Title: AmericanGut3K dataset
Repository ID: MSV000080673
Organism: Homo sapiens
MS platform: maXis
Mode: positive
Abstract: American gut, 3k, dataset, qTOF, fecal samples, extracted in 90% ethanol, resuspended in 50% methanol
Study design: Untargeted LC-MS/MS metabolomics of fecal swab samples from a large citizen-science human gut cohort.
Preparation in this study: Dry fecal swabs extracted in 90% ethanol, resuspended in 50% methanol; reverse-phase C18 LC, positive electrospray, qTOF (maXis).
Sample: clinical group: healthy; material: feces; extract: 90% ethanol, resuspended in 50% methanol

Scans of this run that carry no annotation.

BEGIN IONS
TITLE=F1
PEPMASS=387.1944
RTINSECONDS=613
283.162 172
321.015 344
341.197 351
342.193 172
351.190 185
384.273 198
385.256 999
385.309 258
END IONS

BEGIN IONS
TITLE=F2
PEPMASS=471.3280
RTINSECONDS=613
258.040 76
453.683 56
468.365 69
468.538 84
469.214 61
469.313 79
469.345 51
471.327 999
END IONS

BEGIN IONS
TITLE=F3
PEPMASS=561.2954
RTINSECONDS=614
135.117 59
189.131 87
226.073 85
339.231 63
417.237 65
478.971 72
515.327 176
558.378 115
559.384 999
559.516 163
END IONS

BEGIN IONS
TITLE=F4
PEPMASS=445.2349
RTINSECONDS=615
217.083 88
243.175 90
312.230 81
331.697 114
399.231 183
399.388 76
443.267 116
443.309 195
443.337 247
445.241 999
END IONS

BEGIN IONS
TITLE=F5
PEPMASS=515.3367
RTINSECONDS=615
80.953 559
118.997 491
157.123 389
184.892 389
206.165 627
268.265 406
330.319 440
345.018 423
363.142 389
513.384 999
END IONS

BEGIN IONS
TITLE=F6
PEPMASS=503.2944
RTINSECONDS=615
98.985 362
226.952 323
232.172 323
243.210 245
251.044 352
377.911 235
399.233 294
457.273 999
501.328 274
501.439 304
END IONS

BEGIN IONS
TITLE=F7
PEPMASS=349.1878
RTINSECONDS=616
150.124 376
151.100 415
171.012 233
181.942 259
279.099 233
347.167 999
347.214 233
END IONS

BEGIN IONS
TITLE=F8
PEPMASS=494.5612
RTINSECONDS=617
80.947 25
87.046 36
158.963 29
379.018 32
383.011 26
448.319 25
453.327 60
486.207 34
492.515 26
494.568 999
END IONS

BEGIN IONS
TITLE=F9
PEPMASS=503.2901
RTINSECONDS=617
128.137 80
255.244 58
286.334 52
300.905 52
399.246 92
415.227 56
457.285 179
458.350 70
501.378 78
503.283 999
END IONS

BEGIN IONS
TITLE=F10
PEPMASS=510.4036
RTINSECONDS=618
90.978 76
114.129 72
226.957 89
255.236 83
282.276 68
283.175 87
422.231 63
427.012 72
508.584 999
510.403 161
END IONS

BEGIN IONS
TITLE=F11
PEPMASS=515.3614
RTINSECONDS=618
90.976 38
151.101 44
171.144 49
256.266 35
296.970 35
411.280 40
497.133 46
512.554 41
513.509 55
515.359 999
END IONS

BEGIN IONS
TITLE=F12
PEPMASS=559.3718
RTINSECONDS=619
203.133 753
284.304 536
311.297 709
348.337 666
514.995 622
516.334 999
556.284 579
556.542 651
557.357 941
557.397 941
END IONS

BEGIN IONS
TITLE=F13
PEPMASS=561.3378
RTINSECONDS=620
124.081 70
235.905 68
282.278 125
295.678 62
310.319 81
313.281 64
515.318 75
559.380 999
559.511 183
559.795 79
END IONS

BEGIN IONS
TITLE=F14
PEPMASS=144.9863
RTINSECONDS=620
121.966 999
131.962 209
135.971 26
144.983 415
END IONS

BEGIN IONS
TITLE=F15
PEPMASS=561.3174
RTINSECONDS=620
87.043 184
214.161 106
282.292 100
310.300 84
457.268 90
479.326 87
514.383 97
553.498 94
559.386 999
559.525 474
END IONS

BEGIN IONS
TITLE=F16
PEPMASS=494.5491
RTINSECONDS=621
98.985 981
107.088 571
151.969 606
175.148 606
188.047 660
242.221 606
242.249 999
242.285 749
491.845 553
492.554 874
END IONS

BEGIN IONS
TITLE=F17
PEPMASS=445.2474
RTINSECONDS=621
185.013 68
399.237 93
400.239 84
443.303 357
445.241 999
END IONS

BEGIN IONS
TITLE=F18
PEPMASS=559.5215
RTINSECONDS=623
87.044 249
124.085 66
169.113 73
174.999 66
503.261 68
503.360 89
515.306 116
556.382 79
557.397 77
559.519 999
END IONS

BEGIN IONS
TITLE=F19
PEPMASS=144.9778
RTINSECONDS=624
116.973 27
118.962 30
121.967 999
122.968 42
131.940 21
131.963 168
133.965 37
END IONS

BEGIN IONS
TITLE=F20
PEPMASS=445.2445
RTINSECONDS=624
208.254 64
299.005 52
304.976 87
352.680 58
399.199 50
399.234 190
402.964 52
443.291 277
443.327 303
445.244 999
END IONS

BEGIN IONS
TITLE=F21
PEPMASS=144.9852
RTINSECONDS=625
121.867 27
121.967 999
131.961 252
144.982 306
END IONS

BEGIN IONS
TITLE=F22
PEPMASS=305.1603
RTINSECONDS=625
90.980 615
212.237 596
236.979 403
260.849 557
303.149 999
END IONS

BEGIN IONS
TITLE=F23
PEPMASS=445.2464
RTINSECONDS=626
171.985 59
271.182 35
353.237 60
355.184 57
399.242 103
400.236 73
426.224 48
443.228 55
443.300 238
445.241 999
END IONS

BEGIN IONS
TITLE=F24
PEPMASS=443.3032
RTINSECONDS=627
87.046 885
90.976 970
134.993 742
140.148 713
208.921 999
339.131 771
399.191 828
399.231 799
400.222 713
441.299 713
END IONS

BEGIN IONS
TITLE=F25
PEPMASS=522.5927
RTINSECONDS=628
231.005 46
247.289 44
283.276 39
289.998 38
479.327 56
480.322 42
491.321 41
519.563 38
520.574 103
522.597 999
END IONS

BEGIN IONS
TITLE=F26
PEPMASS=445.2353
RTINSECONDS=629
139.014 35
140.048 47
172.980 31
341.196 53
354.237 32
399.232 98
441.284 41
442.964 38
443.341 185
445.241 999
END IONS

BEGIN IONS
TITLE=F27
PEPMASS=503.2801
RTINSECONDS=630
189.021 77
309.227 58
352.935 65
399.235 63
457.264 169
500.365 92
500.494 75
501.317 67
501.350 73
503.284 999
END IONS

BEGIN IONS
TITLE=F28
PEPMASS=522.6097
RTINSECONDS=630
206.069 315
229.147 246
328.989 308
453.341 238
479.297 407
479.330 308
480.328 484
519.271 300
520.329 238
520.574 999
END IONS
